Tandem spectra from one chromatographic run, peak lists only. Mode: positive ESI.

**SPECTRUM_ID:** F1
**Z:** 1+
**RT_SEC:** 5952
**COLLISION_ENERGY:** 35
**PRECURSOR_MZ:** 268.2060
Ion m/z, relative abundance
130.000, 5.88
144.137, 3.35
156.151, 3.64
168.043, 6.40
169.100, 4.91
170.059, 5.92
182.025, 100.00
183.140, 21.91
184.182, 15.01
196.136, 63.43
197.153, 33.01
198.176, 9.55
210.153, 10.76
211.226, 6.79
212.176, 4.17
214.227, 5.92
224.190, 3.38
238.152, 5.11
240.093, 5.52
252.195, 4.17
253.276, 3.38
266.255, 3.35
//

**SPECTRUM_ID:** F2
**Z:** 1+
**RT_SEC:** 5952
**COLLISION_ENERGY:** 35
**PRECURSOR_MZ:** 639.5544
Ion m/z, relative abundance
249.253, 4.30
311.357, 3.74
369.261, 10.35
371.330, 18.76
373.408, 3.99
387.282, 12.48
389.229, 72.27
405.048, 4.58
406.949, 47.05
429.936, 3.81
471.754, 3.37
563.413, 6.35
578.668, 4.38
579.575, 5.15
581.615, 11.85
593.727, 4.18
595.530, 14.06
603.588, 8.13
611.714, 21.25
620.492, 32.30
621.540, 100.00
622.525, 4.73
//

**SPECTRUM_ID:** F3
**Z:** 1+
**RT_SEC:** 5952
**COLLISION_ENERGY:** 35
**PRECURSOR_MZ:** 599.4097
Ion m/z, relative abundance
221.072, 10.72
273.229, 11.61
353.388, 12.78
370.821, 15.80
417.089, 9.84
482.565, 10.71
498.673, 11.21
499.653, 14.95
500.492, 9.44
511.301, 9.53
515.574, 9.49
525.195, 10.27
538.475, 11.88
541.574, 15.39
553.367, 39.26
554.443, 13.96
555.626, 12.68
563.649, 16.76
567.437, 13.31
580.640, 100.00
581.607, 95.95
582.612, 21.19
//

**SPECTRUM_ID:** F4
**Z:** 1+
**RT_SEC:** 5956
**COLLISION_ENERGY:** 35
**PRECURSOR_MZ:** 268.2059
Ion m/z, relative abundance
130.050, 7.43
144.045, 3.70
156.005, 4.35
168.076, 8.90
169.010, 4.08
170.161, 7.48
181.133, 5.63
182.071, 100.00
183.055, 25.39
184.049, 15.76
196.088, 60.01
197.108, 38.77
198.145, 10.44
210.129, 14.98
211.141, 8.28
212.234, 4.90
214.187, 8.74
224.209, 4.34
238.231, 7.68
240.221, 5.56
253.279, 3.40
266.303, 3.57
//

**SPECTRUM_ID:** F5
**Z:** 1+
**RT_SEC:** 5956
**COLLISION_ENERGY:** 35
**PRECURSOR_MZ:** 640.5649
Ion m/z, relative abundance
204.956, 3.22
247.186, 7.84
265.318, 7.70
282.305, 75.63
369.387, 6.42
370.692, 4.58
371.384, 6.51
387.256, 13.31
389.266, 93.46
390.303, 23.16
406.365, 14.42
407.003, 53.37
407.915, 16.41
429.526, 3.98
431.291, 2.45
581.444, 4.88
594.674, 100.00
596.306, 4.20
611.578, 8.36
612.632, 5.46
621.538, 54.05
622.598, 31.96
//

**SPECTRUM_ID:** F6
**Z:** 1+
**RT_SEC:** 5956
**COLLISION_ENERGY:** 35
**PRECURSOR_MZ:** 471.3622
Ion m/z, relative abundance
193.174, 12.74
195.230, 12.72
205.139, 16.52
219.102, 19.25
221.200, 12.16
233.161, 19.17
243.175, 13.64
245.173, 14.70
247.187, 17.08
257.055, 18.99
261.184, 16.64
303.266, 13.49
317.346, 16.38
331.315, 30.20
332.348, 17.47
333.269, 48.00
345.356, 31.71
359.352, 27.15
373.342, 47.12
387.428, 15.84
443.497, 36.16
453.395, 100.00
//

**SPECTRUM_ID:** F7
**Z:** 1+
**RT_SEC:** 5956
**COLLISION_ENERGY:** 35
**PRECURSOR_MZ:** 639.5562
Ion m/z, relative abundance
188.976, 2.81
345.233, 2.48
369.162, 12.84
371.317, 23.89
373.326, 3.22
386.426, 3.36
387.234, 8.80
389.316, 58.98
406.890, 44.31
421.256, 2.89
439.381, 3.15
563.303, 5.97
581.444, 4.19
592.712, 4.10
595.344, 8.63
602.485, 2.63
603.313, 4.11
607.450, 3.19
611.602, 22.19
620.692, 32.35
621.593, 100.00
622.412, 3.22
//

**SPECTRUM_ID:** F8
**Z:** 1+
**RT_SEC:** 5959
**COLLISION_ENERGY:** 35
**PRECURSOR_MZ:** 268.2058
Ion m/z, relative abundance
107.106, 3.05
130.028, 7.09
144.064, 3.53
156.056, 4.02
157.095, 3.02
168.080, 7.64
169.107, 4.52
170.088, 7.46
182.032, 100.00
183.090, 22.64
184.090, 17.82
196.148, 57.71
197.126, 35.11
198.214, 13.09
210.137, 12.16
211.117, 6.92
212.232, 3.30
214.230, 6.86
224.134, 4.25
238.127, 7.30
252.178, 4.69
266.265, 3.62
//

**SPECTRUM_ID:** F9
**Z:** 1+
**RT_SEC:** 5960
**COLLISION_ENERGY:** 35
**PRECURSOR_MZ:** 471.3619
Ion m/z, relative abundance
181.126, 15.64
205.177, 21.23
207.157, 19.86
217.135, 17.27
219.039, 29.96
233.132, 32.45
235.156, 16.94
247.197, 22.08
257.193, 19.02
261.185, 15.98
283.318, 15.54
317.259, 17.40
331.303, 46.09
332.302, 19.79
333.408, 54.10
343.330, 15.81
345.293, 42.04
359.353, 38.57
373.402, 46.07
387.452, 23.44
441.397, 17.96
453.410, 100.00
//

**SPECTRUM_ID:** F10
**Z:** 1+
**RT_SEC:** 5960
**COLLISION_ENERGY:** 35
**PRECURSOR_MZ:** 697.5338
Ion m/z, relative abundance
347.258, 19.86
403.291, 19.57
417.415, 20.46
419.136, 20.41
459.373, 34.79
473.468, 26.76
487.534, 23.60
529.471, 27.76
557.408, 63.48
558.479, 60.01
559.536, 49.68
569.722, 23.22
571.568, 48.12
585.622, 41.41
598.564, 32.06
599.547, 59.91
613.563, 24.84
641.593, 62.89
655.510, 26.05
667.634, 25.42
669.690, 85.01
679.658, 100.00
//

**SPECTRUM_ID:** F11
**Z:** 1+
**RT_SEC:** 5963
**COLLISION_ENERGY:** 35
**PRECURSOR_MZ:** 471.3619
Ion m/z, relative abundance
205.120, 18.16
219.153, 25.00
229.080, 16.48
231.192, 16.83
233.190, 28.86
235.156, 15.80
247.152, 25.34
257.181, 29.35
261.182, 19.91
275.204, 15.78
303.337, 17.18
315.284, 17.20
317.250, 18.12
331.316, 39.65
332.389, 17.64
333.383, 59.33
345.278, 36.16
359.345, 34.72
373.304, 55.66
387.454, 20.17
443.385, 38.57
453.426, 100.00
//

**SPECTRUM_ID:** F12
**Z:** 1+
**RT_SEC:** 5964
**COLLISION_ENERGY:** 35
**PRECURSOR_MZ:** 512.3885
Ion m/z, relative abundance
231.152, 11.40
344.338, 18.19
356.298, 14.94
370.457, 11.39
372.348, 24.48
373.320, 29.54
374.350, 51.71
384.341, 13.46
386.363, 20.48
399.332, 18.82
400.404, 35.52
412.496, 11.79
413.338, 18.27
414.398, 22.36
453.289, 39.60
468.502, 11.40
470.576, 32.35
471.458, 40.33
482.484, 32.86
493.786, 20.01
494.557, 100.00
495.514, 16.36
//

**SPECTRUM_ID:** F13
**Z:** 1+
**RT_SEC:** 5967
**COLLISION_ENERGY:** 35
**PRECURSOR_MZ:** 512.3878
Ion m/z, relative abundance
192.189, 12.52
330.259, 10.97
344.358, 15.61
356.397, 11.65
358.411, 18.18
372.329, 18.86
373.296, 30.44
374.347, 57.57
384.373, 16.33
386.297, 22.75
400.451, 24.51
412.507, 13.20
413.395, 11.61
414.370, 18.19
453.418, 24.40
456.501, 19.13
468.520, 11.13
482.503, 40.23
483.747, 15.38
493.800, 20.47
494.535, 100.00
495.513, 18.35
//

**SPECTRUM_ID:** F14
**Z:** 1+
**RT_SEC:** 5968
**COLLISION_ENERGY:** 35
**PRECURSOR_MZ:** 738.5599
Ion m/z, relative abundance
500.531, 23.44
540.603, 15.72
554.485, 18.95
584.566, 28.22
598.592, 50.68
599.563, 66.26
600.645, 60.50
612.683, 29.66
624.611, 23.83
626.565, 29.79
638.567, 19.91
639.628, 31.30
640.675, 33.64
654.675, 17.93
682.708, 59.77
696.807, 16.26
697.683, 56.10
708.764, 50.29
710.657, 100.00
719.949, 26.56
720.757, 47.53
721.654, 21.01
//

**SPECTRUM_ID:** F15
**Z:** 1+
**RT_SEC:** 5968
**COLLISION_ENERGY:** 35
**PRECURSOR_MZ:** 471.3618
Ion m/z, relative abundance
193.145, 20.76
205.096, 26.29
219.107, 26.98
233.179, 40.19
235.150, 22.80
247.197, 24.43
257.249, 30.91
261.213, 27.08
317.304, 26.98
319.331, 20.25
331.273, 51.37
332.296, 49.17
333.303, 100.00
334.274, 25.88
345.296, 50.24
359.367, 37.77
373.324, 70.02
387.395, 24.40
441.477, 27.08
443.460, 44.38
453.470, 99.95
454.519, 59.08
//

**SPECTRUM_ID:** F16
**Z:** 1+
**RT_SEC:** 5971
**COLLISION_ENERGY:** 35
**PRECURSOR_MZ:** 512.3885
Ion m/z, relative abundance
243.207, 10.55
344.364, 10.83
356.247, 9.89
358.388, 12.72
370.422, 10.42
372.424, 23.18
373.325, 21.47
374.356, 40.72
382.355, 10.80
384.365, 11.24
386.469, 14.98
396.374, 9.39
400.408, 27.37
413.488, 15.92
414.471, 14.36
453.389, 27.51
456.503, 16.66
470.545, 23.75
482.514, 30.52
484.497, 51.95
494.459, 100.00
495.514, 23.01
//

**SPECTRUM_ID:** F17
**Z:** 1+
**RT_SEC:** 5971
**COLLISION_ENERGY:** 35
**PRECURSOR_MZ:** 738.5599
Ion m/z, relative abundance
500.422, 28.15
554.522, 18.10
570.595, 22.88
574.577, 17.93
584.621, 23.02
598.508, 81.45
599.535, 77.00
600.594, 59.72
612.659, 32.32
626.649, 27.69
638.651, 24.90
639.646, 33.08
640.635, 27.17
652.597, 18.20
654.721, 20.86
682.781, 44.65
696.907, 21.35
697.799, 45.87
708.843, 47.61
710.729, 100.00
719.730, 26.32
720.684, 58.40
//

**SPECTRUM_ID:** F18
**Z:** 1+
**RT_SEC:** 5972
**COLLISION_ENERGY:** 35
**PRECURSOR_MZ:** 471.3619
Ion m/z, relative abundance
205.149, 24.91
219.093, 35.23
231.132, 26.93
233.211, 39.43
235.211, 24.28
247.194, 35.33
257.222, 29.76
303.181, 32.23
315.278, 24.34
317.394, 24.39
331.293, 59.52
332.327, 55.22
333.310, 100.00
345.237, 63.62
346.282, 28.76
359.352, 41.26
373.304, 75.59
374.369, 30.66
387.392, 30.10
443.436, 54.44
453.418, 91.06
454.511, 60.50
//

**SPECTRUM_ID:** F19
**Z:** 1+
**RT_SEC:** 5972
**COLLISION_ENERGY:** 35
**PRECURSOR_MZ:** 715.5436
Ion m/z, relative abundance
477.364, 7.20
491.480, 6.76
545.385, 10.74
547.534, 7.25
557.669, 9.39
559.565, 12.09
561.666, 7.81
575.589, 27.49
576.609, 17.81
577.556, 13.76
587.620, 7.62
589.669, 15.64
599.560, 8.97
603.674, 14.60
617.622, 15.03
659.689, 14.55
669.681, 10.77
685.749, 12.26
687.125, 10.24
687.776, 20.85
697.052, 22.07
697.690, 100.00
//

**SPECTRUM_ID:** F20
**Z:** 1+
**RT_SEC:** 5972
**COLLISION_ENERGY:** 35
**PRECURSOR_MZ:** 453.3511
Ion m/z, relative abundance
203.185, 14.76
205.145, 21.34
215.111, 22.77
217.065, 17.49
228.206, 13.44
229.122, 40.21
231.204, 17.33
241.093, 14.43
243.138, 44.68
255.178, 11.97
257.225, 27.73
271.185, 13.15
301.358, 17.13
303.300, 19.58
313.227, 30.91
315.285, 36.06
327.318, 34.84
341.378, 57.03
354.257, 20.02
355.351, 100.00
369.312, 47.68
383.444, 19.29
//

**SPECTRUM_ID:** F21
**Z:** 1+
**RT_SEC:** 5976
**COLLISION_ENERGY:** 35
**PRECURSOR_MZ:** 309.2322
Ion m/z, relative abundance
94.068, 3.37
117.982, 31.25
144.118, 4.60
158.032, 4.94
182.122, 3.32
192.126, 100.00
194.083, 5.92
195.127, 2.89
196.115, 2.99
197.211, 5.11
210.134, 10.78
211.149, 5.89
222.056, 4.06
223.136, 11.04
224.175, 7.64
225.187, 4.64
266.192, 3.27
268.258, 11.80
291.290, 3.20
292.336, 16.52
294.273, 5.47
307.281, 12.95
//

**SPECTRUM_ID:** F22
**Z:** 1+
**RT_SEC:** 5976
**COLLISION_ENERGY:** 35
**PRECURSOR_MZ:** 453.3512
Ion m/z, relative abundance
203.145, 13.89
205.079, 16.27
215.096, 24.78
217.104, 16.96
219.208, 12.47
229.077, 28.88
231.132, 17.81
243.104, 36.84
255.140, 17.53
257.177, 30.64
269.170, 13.13
271.180, 16.31
301.169, 14.29
303.327, 15.84
313.197, 24.69
315.348, 40.43
327.354, 34.11
341.305, 61.43
354.389, 23.03
355.408, 100.00
369.439, 54.25
425.468, 17.57
//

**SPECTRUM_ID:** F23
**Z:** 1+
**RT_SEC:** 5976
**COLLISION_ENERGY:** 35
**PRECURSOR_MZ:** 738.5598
Ion m/z, relative abundance
528.452, 23.23
570.570, 23.90
574.483, 22.64
582.526, 21.19
584.622, 33.64
586.534, 28.71
598.568, 55.13
599.531, 70.70
600.649, 68.85
612.604, 37.92
624.640, 21.13
626.638, 33.45
638.640, 25.95
639.608, 39.01
640.697, 29.47
682.614, 44.36
696.788, 24.21
697.698, 41.14
708.642, 48.88
710.678, 100.00
719.696, 35.60
720.716, 68.07
//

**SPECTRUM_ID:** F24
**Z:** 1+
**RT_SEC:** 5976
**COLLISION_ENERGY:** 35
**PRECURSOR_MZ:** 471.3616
Ion m/z, relative abundance
207.102, 23.54
219.161, 28.15
221.107, 22.84
233.145, 36.65
243.128, 24.93
247.180, 29.88
257.178, 24.07
261.213, 32.01
275.179, 25.42
317.251, 25.02
331.317, 49.10
332.321, 38.50
333.312, 87.60
334.288, 25.68
345.303, 44.24
359.371, 37.50
373.328, 87.74
374.355, 22.52
387.407, 34.81
443.502, 44.95
453.415, 100.00
454.518, 36.23
//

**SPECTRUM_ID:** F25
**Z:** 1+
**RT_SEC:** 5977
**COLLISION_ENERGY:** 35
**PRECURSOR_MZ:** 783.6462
Ion m/z, relative abundance
243.122, 7.84
327.227, 9.41
341.312, 12.52
355.404, 10.37
453.453, 100.00
455.406, 22.97
471.548, 7.84
531.506, 29.93
545.547, 8.83
559.545, 6.66
631.675, 10.50
633.692, 16.43
643.702, 20.40
644.650, 24.96
645.667, 26.56
655.734, 9.65
657.704, 13.40
671.592, 50.24
684.780, 20.25
685.720, 32.76
699.686, 8.12
765.887, 23.94
//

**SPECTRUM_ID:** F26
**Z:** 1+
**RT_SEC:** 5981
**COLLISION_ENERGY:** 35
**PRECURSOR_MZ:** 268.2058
Ion m/z, relative abundance
107.041, 4.24
129.947, 7.64
130.996, 2.97
156.136, 3.62
166.957, 4.16
168.048, 7.05
169.103, 4.59
170.051, 8.07
182.037, 100.00
183.105, 25.59
184.160, 15.59
196.098, 55.81
197.102, 35.16
198.226, 10.55
210.122, 13.65
211.141, 7.60
214.114, 8.49
224.167, 5.18
238.220, 7.05
240.194, 6.84
252.215, 4.85
253.211, 3.08
//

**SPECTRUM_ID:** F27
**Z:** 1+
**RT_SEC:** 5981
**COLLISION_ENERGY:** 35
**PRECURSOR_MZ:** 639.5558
Ion m/z, relative abundance
205.141, 3.15
265.124, 5.67
282.244, 75.34
369.377, 3.91
371.447, 6.82
387.181, 10.96
389.292, 100.00
390.360, 22.39
406.253, 11.80
406.945, 58.11
407.868, 11.36
429.465, 2.06
430.711, 3.49
563.173, 4.07
594.697, 85.01
611.629, 10.19
612.681, 3.58
621.568, 49.02
622.594, 19.48
623.293, 2.81
//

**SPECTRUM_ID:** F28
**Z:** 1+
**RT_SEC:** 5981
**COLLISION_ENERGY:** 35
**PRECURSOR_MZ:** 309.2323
Ion m/z, relative abundance
117.141, 3.98
117.994, 27.78
130.137, 3.27
144.079, 5.00
158.026, 5.12
182.135, 4.10
192.147, 100.00
196.111, 3.50
197.200, 4.47
208.067, 3.16
209.151, 8.37
210.132, 12.07
211.106, 5.80
222.162, 6.59
223.124, 10.34
224.119, 9.23
266.278, 3.27
268.273, 11.86
281.314, 3.08
291.245, 3.58
292.330, 11.25
294.351, 6.69
//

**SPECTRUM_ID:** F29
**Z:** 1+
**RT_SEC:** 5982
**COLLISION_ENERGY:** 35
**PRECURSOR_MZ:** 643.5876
Ion m/z, relative abundance
282.339, 42.31
404.456, 35.82
406.423, 22.75
432.347, 21.48
471.479, 56.49
474.537, 27.73
489.487, 21.28
497.229, 29.13
502.508, 42.60
503.496, 35.72
504.492, 47.27
516.545, 23.00
530.497, 43.60
542.483, 26.86
543.565, 31.57
544.484, 36.38
557.600, 28.64
558.631, 21.13
585.711, 21.30
596.717, 97.71
624.679, 70.02
625.550, 100.00
//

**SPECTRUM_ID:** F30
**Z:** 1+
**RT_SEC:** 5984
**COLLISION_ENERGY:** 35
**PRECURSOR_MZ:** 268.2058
Ion m/z, relative abundance
107.039, 2.91
129.986, 6.26
144.012, 3.34
155.171, 3.04
156.083, 3.97
168.080, 8.09
169.063, 3.91
170.122, 5.40
182.087, 100.00
183.105, 22.12
184.154, 16.63
196.118, 58.35
197.134, 36.65
198.108, 10.78
210.056, 15.34
211.090, 6.64
214.192, 6.27
224.091, 3.67
238.125, 7.17
240.293, 5.95
252.293, 3.23
266.241, 4.62
//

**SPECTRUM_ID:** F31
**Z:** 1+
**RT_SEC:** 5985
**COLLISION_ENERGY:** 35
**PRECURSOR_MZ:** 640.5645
Ion m/z, relative abundance
186.960, 2.80
205.066, 2.75
247.256, 7.20
249.023, 2.60
265.301, 7.45
369.293, 6.77
371.278, 10.31
372.218, 3.85
387.296, 9.92
388.762, 12.50
389.373, 64.70
390.299, 20.89
406.835, 70.51
407.993, 11.99
430.323, 3.46
555.589, 2.26
594.723, 100.00
611.584, 8.89
612.608, 3.56
621.595, 57.23
622.580, 24.57
623.473, 2.34
//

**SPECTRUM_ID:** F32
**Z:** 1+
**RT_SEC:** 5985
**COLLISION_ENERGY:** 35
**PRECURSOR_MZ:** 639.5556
Ion m/z, relative abundance
205.060, 4.38
369.203, 9.75
371.398, 22.84
387.066, 11.00
388.925, 18.51
406.326, 5.47
406.933, 44.21
409.361, 3.60
411.796, 2.82
429.800, 2.87
467.317, 3.96
469.403, 3.15
510.307, 3.41
563.478, 10.17
579.521, 4.92
593.000, 7.24
603.670, 3.08
607.512, 4.13
611.570, 21.88
620.777, 27.61
621.589, 100.00
622.532, 4.14
//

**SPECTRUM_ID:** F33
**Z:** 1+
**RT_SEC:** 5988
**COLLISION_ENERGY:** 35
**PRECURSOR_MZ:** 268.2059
Ion m/z, relative abundance
130.076, 7.12
144.072, 4.41
156.066, 3.66
157.171, 2.71
168.098, 7.31
169.082, 4.34
170.143, 6.74
182.040, 100.00
183.085, 24.51
184.078, 15.05
196.042, 61.57
197.123, 34.28
198.120, 11.78
210.053, 13.21
211.110, 6.40
212.238, 2.73
214.237, 6.07
224.151, 4.10
238.176, 6.65
240.209, 5.56
252.207, 3.17
266.266, 3.04
//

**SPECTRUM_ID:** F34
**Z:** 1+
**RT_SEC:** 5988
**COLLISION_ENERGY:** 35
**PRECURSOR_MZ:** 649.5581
Ion m/z, relative abundance
245.226, 7.49
263.181, 5.77
293.150, 4.99
311.222, 4.45
319.292, 4.37
323.384, 9.12
351.388, 17.76
367.321, 4.19
369.334, 41.89
519.566, 5.07
575.613, 100.00
589.542, 4.45
591.545, 4.06
592.696, 17.87
593.444, 39.77
603.538, 6.29
612.712, 4.91
613.636, 5.27
615.451, 4.45
630.750, 34.62
631.664, 28.34
632.690, 6.14
//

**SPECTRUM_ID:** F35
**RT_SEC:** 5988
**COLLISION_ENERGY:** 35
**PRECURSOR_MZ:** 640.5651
Ion m/z, relative abundance
265.194, 5.03
282.292, 84.33
369.334, 4.73
371.317, 7.36
373.385, 2.04
387.176, 10.47
388.760, 6.80
389.408, 65.97
390.422, 13.15
406.444, 19.54
407.053, 27.17
408.092, 4.56
581.594, 4.21
594.681, 100.00
603.604, 2.23
604.445, 2.61
611.491, 10.60
612.651, 8.15
621.583, 40.01
622.588, 30.40
623.311, 5.75
//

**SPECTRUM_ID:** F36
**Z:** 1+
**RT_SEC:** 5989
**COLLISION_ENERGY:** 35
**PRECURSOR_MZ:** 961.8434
Ion m/z, relative abundance
373.231, 6.20
391.068, 3.40
429.459, 3.59
625.531, 100.00
642.568, 22.19
643.197, 30.08
644.238, 3.04
665.944, 3.57
887.938, 15.05
943.021, 2.84
943.978, 3.16
//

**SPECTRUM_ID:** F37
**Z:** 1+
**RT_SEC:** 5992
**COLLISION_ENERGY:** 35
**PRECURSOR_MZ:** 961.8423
Ion m/z, relative abundance
373.231, 9.56
391.151, 5.53
429.459, 2.98
625.524, 100.00
642.577, 30.40
643.241, 24.52
644.328, 2.72
665.931, 5.00
887.976, 15.30
943.929, 2.40
//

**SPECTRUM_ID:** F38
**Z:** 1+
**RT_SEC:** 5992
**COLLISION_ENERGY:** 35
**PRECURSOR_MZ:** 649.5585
Ion m/z, relative abundance
245.283, 6.88
263.331, 6.46
309.280, 3.59
311.223, 13.27
323.396, 9.16
341.384, 4.16
351.294, 13.76
369.446, 36.08
519.535, 3.29
520.422, 3.06
575.609, 100.00
588.578, 7.02
589.578, 3.79
591.616, 4.86
592.806, 15.86
593.486, 36.55
603.348, 3.43
613.524, 6.19
616.555, 4.29
630.492, 14.86
631.509, 31.23
632.685, 8.72
//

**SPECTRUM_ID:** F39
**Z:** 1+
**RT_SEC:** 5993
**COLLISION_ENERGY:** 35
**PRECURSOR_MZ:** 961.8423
Ion m/z, relative abundance
373.298, 8.37
391.204, 3.48
429.433, 3.23
625.571, 100.00
626.555, 18.66
642.177, 7.53
643.128, 53.76
644.481, 3.97
665.872, 4.11
887.957, 14.18
889.083, 3.94
//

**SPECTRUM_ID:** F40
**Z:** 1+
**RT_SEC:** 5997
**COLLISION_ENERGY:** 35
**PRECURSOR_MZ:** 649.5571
Ion m/z, relative abundance
245.304, 10.37
263.282, 7.70
311.345, 7.26
319.371, 4.01
323.196, 6.30
351.397, 18.40
367.149, 3.22
369.397, 35.55
397.234, 4.09
480.543, 3.88
519.005, 4.03
519.733, 4.86
547.707, 4.01
575.617, 100.00
589.635, 8.42
590.739, 3.46
592.929, 23.16
593.592, 20.81
613.707, 5.33
630.650, 19.30
631.543, 32.84
632.586, 8.69
//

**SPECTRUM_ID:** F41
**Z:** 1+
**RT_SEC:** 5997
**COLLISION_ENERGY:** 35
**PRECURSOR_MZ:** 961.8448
Ion m/z, relative abundance
373.370, 8.91
391.303, 2.04
625.558, 100.00
642.121, 2.68
642.976, 55.66
666.013, 3.60
887.975, 16.17
942.827, 3.49
943.955, 2.40
//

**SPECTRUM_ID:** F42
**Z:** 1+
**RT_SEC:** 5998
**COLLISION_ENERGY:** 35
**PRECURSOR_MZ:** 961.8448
Ion m/z, relative abundance
373.247, 7.76
429.311, 3.81
625.513, 100.00
626.659, 21.72
642.187, 7.10
643.032, 47.39
644.079, 11.18
665.622, 3.63
666.330, 2.69
887.971, 12.13
889.017, 4.24
//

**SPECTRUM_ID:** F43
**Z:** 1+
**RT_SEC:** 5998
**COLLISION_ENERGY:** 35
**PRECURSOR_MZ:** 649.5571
Ion m/z, relative abundance
311.224, 7.13
323.376, 14.00
327.205, 4.17
330.363, 3.69
351.312, 18.88
367.391, 4.44
369.305, 49.00
397.386, 3.45
519.520, 2.91
520.543, 4.32
575.562, 100.00
576.647, 39.43
577.336, 2.86
589.528, 4.21
593.145, 44.43
594.422, 12.45
603.778, 3.93
613.632, 6.35
615.727, 2.94
631.517, 33.15
632.736, 56.30
633.635, 4.64
//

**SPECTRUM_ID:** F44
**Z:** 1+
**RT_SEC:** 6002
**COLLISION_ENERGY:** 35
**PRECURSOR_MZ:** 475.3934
Ion m/z, relative abundance
167.128, 9.55
181.144, 9.73
183.027, 11.65
195.180, 11.57
197.102, 9.59
209.131, 11.49
219.154, 11.48
293.357, 9.39
305.318, 11.14
307.377, 9.76
319.299, 9.35
335.309, 35.57
336.273, 23.30
337.321, 21.59
345.423, 13.66
347.357, 11.96
349.382, 27.05
359.342, 10.39
377.426, 19.41
391.376, 11.77
405.418, 20.41
457.401, 100.00
//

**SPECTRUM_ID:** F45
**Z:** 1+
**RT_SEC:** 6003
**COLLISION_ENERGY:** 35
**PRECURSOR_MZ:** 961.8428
Ion m/z, relative abundance
373.266, 8.62
391.201, 2.78
625.538, 100.00
626.672, 20.95
642.711, 33.35
643.456, 23.05
644.283, 6.45
665.924, 3.99
887.989, 13.93
889.161, 4.02
//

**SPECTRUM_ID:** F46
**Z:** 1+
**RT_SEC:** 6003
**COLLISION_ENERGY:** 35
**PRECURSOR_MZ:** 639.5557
Ion m/z, relative abundance
265.211, 5.14
358.825, 4.81
369.415, 12.78
371.260, 21.89
373.279, 4.67
386.289, 6.88
387.375, 8.76
388.890, 14.38
406.390, 4.75
407.097, 29.54
563.431, 10.52
579.532, 8.79
589.251, 7.65
593.635, 7.48
602.429, 5.02
603.513, 5.14
607.063, 15.27
607.746, 4.70
610.555, 6.27
611.609, 26.95
620.707, 41.19
621.577, 100.00
//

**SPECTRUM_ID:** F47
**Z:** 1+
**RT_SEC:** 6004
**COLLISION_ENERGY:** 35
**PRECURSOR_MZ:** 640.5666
Ion m/z, relative abundance
282.284, 84.52
369.321, 2.25
371.381, 2.07
372.392, 2.67
387.477, 2.47
389.460, 8.65
390.360, 10.72
407.144, 4.85
407.970, 5.37
591.297, 3.06
594.698, 100.00
595.605, 4.24
605.462, 6.70
609.355, 2.07
612.710, 5.08
622.612, 23.44
623.564, 16.80
//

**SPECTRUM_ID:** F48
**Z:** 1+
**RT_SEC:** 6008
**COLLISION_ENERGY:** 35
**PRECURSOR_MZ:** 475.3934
Ion m/z, relative abundance
195.124, 13.72
205.140, 9.34
222.945, 10.45
279.317, 8.94
293.324, 10.49
307.324, 9.12
317.278, 14.17
321.311, 15.67
331.350, 11.13
335.302, 14.51
336.331, 14.83
337.368, 17.24
347.289, 14.97
349.329, 20.42
359.365, 9.61
363.405, 13.24
377.450, 16.96
391.296, 9.36
405.482, 25.95
417.444, 13.42
447.415, 17.27
457.367, 100.00
//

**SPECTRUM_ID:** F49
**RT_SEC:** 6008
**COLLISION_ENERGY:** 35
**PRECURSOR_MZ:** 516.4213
Ion m/z, relative abundance
207.146, 13.61
232.224, 11.18
270.253, 35.99
305.253, 9.36
306.376, 10.58
320.376, 17.94
334.244, 13.28
346.344, 11.32
376.324, 26.90
377.270, 25.59
390.471, 11.46
392.382, 9.57
457.725, 15.64
458.540, 13.51
459.476, 17.66
473.563, 18.54
475.562, 13.92
486.507, 11.94
488.570, 24.37
497.565, 9.54
498.494, 100.00
499.552, 16.15
//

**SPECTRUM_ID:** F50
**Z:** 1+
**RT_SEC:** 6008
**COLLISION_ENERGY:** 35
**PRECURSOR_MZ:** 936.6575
Ion m/z, relative abundance
399.356, 22.09
421.280, 24.55
427.391, 17.81
480.397, 25.71
491.351, 17.57
605.608, 30.49
616.666, 18.65
627.283, 17.92
682.587, 17.35
694.959, 25.98
717.613, 21.83
723.714, 19.78
755.838, 17.71
789.655, 19.06
822.835, 20.29
873.835, 18.15
875.645, 33.33
899.755, 24.06
907.308, 22.95
917.652, 24.05
918.784, 100.00
919.551, 28.91
//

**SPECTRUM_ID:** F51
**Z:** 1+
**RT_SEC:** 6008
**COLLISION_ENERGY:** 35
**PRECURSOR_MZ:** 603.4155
Ion m/z, relative abundance
260.160, 4.53
286.328, 6.20
312.227, 4.46
316.310, 4.59
328.341, 5.54
345.352, 9.94
374.366, 6.19
409.414, 7.95
425.334, 5.85
451.420, 6.70
473.233, 5.30
477.309, 5.54
484.480, 4.58
508.485, 4.80
543.568, 7.39
557.395, 11.08
567.589, 8.50
568.560, 5.68
571.619, 4.50
584.533, 14.26
585.583, 100.00
586.697, 10.93
//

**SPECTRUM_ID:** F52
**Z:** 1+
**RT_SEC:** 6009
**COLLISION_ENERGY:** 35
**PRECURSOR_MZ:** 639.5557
Ion m/z, relative abundance
309.212, 6.19
371.446, 24.96
389.352, 32.28
407.151, 17.47
428.299, 5.92
455.945, 4.73
465.425, 5.03
553.462, 7.32
563.413, 5.67
575.639, 10.06
579.534, 8.15
581.549, 4.68
592.708, 5.10
593.523, 5.12
595.826, 5.10
603.653, 10.16
606.798, 16.78
607.634, 9.81
609.613, 5.93
611.605, 44.65
620.620, 48.63
621.619, 100.00
//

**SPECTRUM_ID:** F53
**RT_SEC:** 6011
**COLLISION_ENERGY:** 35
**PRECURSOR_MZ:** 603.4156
Ion m/z, relative abundance
205.144, 3.76
286.293, 3.99
328.259, 3.93
343.381, 3.91
345.316, 5.91
348.421, 4.34
374.343, 5.24
403.386, 3.97
407.256, 4.03
409.293, 21.20
425.419, 7.60
449.373, 5.47
451.451, 5.77
477.548, 5.20
526.719, 3.83
540.657, 4.14
557.643, 5.01
567.696, 6.07
568.602, 4.63
584.513, 8.55
585.529, 100.00
586.554, 7.34
//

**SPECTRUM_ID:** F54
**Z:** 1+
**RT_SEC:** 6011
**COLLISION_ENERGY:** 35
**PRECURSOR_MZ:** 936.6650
Ion m/z, relative abundance
353.383, 54.49
373.443, 23.94
397.315, 24.00
540.387, 25.17
541.701, 22.57
572.228, 26.61
572.900, 29.49
607.162, 29.08
739.690, 24.02
815.705, 22.33
824.255, 24.18
848.111, 31.54
861.681, 50.44
873.065, 32.15
875.663, 42.48
891.769, 23.57
901.411, 24.99
903.759, 29.13
905.679, 22.89
918.052, 100.00
918.847, 84.08
919.648, 23.63
//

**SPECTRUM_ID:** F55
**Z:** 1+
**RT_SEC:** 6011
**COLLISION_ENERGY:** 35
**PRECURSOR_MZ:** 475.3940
Ion m/z, relative abundance
181.103, 9.07
233.213, 6.37
265.150, 7.14
279.242, 6.66
281.229, 6.90
307.296, 8.37
317.243, 9.28
319.319, 6.29
321.336, 9.11
331.398, 9.97
336.363, 9.44
337.368, 15.14
345.296, 9.41
347.335, 14.77
349.399, 11.38
359.303, 9.06
363.340, 12.40
405.334, 17.25
417.410, 11.36
419.396, 19.13
447.391, 11.45
457.311, 100.00
//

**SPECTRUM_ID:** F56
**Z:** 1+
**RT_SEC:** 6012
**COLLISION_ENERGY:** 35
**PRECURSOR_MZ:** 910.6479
Ion m/z, relative abundance
283.032, 13.45
346.222, 15.33
401.492, 12.62
493.376, 13.44
536.318, 13.17
557.468, 27.86
592.422, 10.74
594.456, 11.97
677.792, 12.15
691.415, 10.42
697.684, 20.40
700.483, 14.26
773.717, 14.22
776.679, 17.32
788.441, 11.19
821.387, 10.90
836.159, 11.99
865.646, 19.76
866.744, 22.69
874.918, 17.10
891.972, 100.00
892.931, 47.53
//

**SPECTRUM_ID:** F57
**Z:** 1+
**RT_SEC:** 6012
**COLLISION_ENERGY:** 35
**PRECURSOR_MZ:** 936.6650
Ion m/z, relative abundance
396.909, 26.03
417.164, 47.51
433.081, 14.11
563.608, 14.06
567.439, 13.24
581.553, 21.61
669.951, 11.46
718.480, 12.83
723.420, 22.90
765.769, 17.81
783.509, 11.60
808.618, 13.45
833.903, 14.55
849.911, 14.94
860.030, 13.77
876.574, 14.01
891.596, 20.46
892.853, 24.52
900.705, 16.59
901.747, 13.82
919.082, 100.00
919.809, 37.06
//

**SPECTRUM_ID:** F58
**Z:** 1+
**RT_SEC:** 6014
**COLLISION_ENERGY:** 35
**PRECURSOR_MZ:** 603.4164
Ion m/z, relative abundance
205.115, 3.56
286.303, 6.71
328.231, 4.38
343.413, 4.41
345.357, 9.79
374.288, 5.17
388.361, 4.63
400.376, 4.47
409.303, 19.29
425.496, 3.86
449.421, 5.88
451.395, 7.31
473.337, 3.26
477.385, 4.13
526.486, 6.01
550.519, 3.59
557.534, 8.50
567.561, 4.03
568.614, 5.62
584.371, 3.32
585.544, 100.00
586.562, 4.66
//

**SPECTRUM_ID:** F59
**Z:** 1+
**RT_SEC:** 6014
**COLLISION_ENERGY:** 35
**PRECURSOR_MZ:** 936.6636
Ion m/z, relative abundance
457.555, 26.03
483.535, 23.96
522.345, 25.44
562.136, 26.42
580.510, 53.03
639.487, 38.50
645.972, 23.80
647.576, 24.22
655.913, 31.23
706.825, 23.12
708.700, 26.22
737.292, 28.30
799.495, 57.96
806.365, 27.76
814.984, 34.55
871.869, 24.90
875.955, 100.00
891.794, 44.34
894.156, 27.66
901.442, 22.85
917.966, 63.96
919.085, 81.59
//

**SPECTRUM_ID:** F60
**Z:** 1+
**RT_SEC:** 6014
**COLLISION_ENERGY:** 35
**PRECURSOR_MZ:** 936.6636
Ion m/z, relative abundance
313.382, 17.55
417.349, 42.55
431.150, 17.97
577.670, 25.02
601.257, 16.69
601.907, 17.04
681.570, 15.62
685.015, 22.99
752.763, 16.19
761.869, 14.95
775.754, 16.28
807.534, 15.08
809.798, 16.16
831.519, 32.52
838.766, 34.13
842.175, 16.46
876.327, 27.88
877.678, 23.13
878.938, 15.72
896.265, 29.98
918.832, 16.75
919.689, 100.00
//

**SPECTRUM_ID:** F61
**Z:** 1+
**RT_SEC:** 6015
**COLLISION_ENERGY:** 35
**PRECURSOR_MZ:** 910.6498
Ion m/z, relative abundance
447.480, 26.25
466.375, 11.47
539.586, 12.76
627.892, 10.18
667.480, 18.46
679.422, 11.83
713.315, 11.36
735.860, 13.53
749.709, 13.57
777.537, 10.49
834.750, 14.45
835.574, 13.83
849.608, 10.86
865.571, 12.12
867.318, 15.92
873.730, 15.92
875.938, 11.08
877.767, 11.38
881.782, 11.32
891.785, 100.00
892.740, 22.80
893.480, 37.43
//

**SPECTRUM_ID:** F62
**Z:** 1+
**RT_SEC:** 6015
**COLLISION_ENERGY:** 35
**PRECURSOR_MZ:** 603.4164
Ion m/z, relative abundance
205.106, 5.76
286.273, 10.18
343.352, 5.99
345.346, 12.96
346.373, 7.45
361.263, 5.31
374.367, 8.86
388.351, 5.15
407.423, 5.08
409.327, 18.41
410.349, 8.14
425.446, 8.65
433.391, 5.74
449.463, 5.37
451.379, 11.15
477.450, 6.40
540.562, 6.98
557.630, 8.47
568.530, 7.62
585.492, 100.00
586.550, 54.98
587.543, 7.04
//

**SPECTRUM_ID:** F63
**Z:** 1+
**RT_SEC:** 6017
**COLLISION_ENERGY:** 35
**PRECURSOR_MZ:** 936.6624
Ion m/z, relative abundance
329.185, 29.66
339.061, 33.25
417.124, 46.29
431.241, 31.03
442.237, 23.58
449.316, 18.63
474.984, 18.74
607.971, 19.96
633.424, 26.25
659.670, 19.70
694.293, 34.20
711.424, 19.18
747.542, 22.28
800.396, 22.42
804.581, 21.14
824.160, 18.52
876.653, 23.24
901.562, 31.98
909.395, 23.07
918.830, 100.00
919.539, 89.11
920.332, 34.33
//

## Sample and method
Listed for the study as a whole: Petroselinum crispum, blank sample
MS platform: LTQ-FT (Thermo Fisher Scientific)
Sample: treatment: cultivation shelf grown, 34S labeled; cultivar: Paramount; tissue: root; organism: Petroselinum crispum
Project: LC-MS analysis of parsley
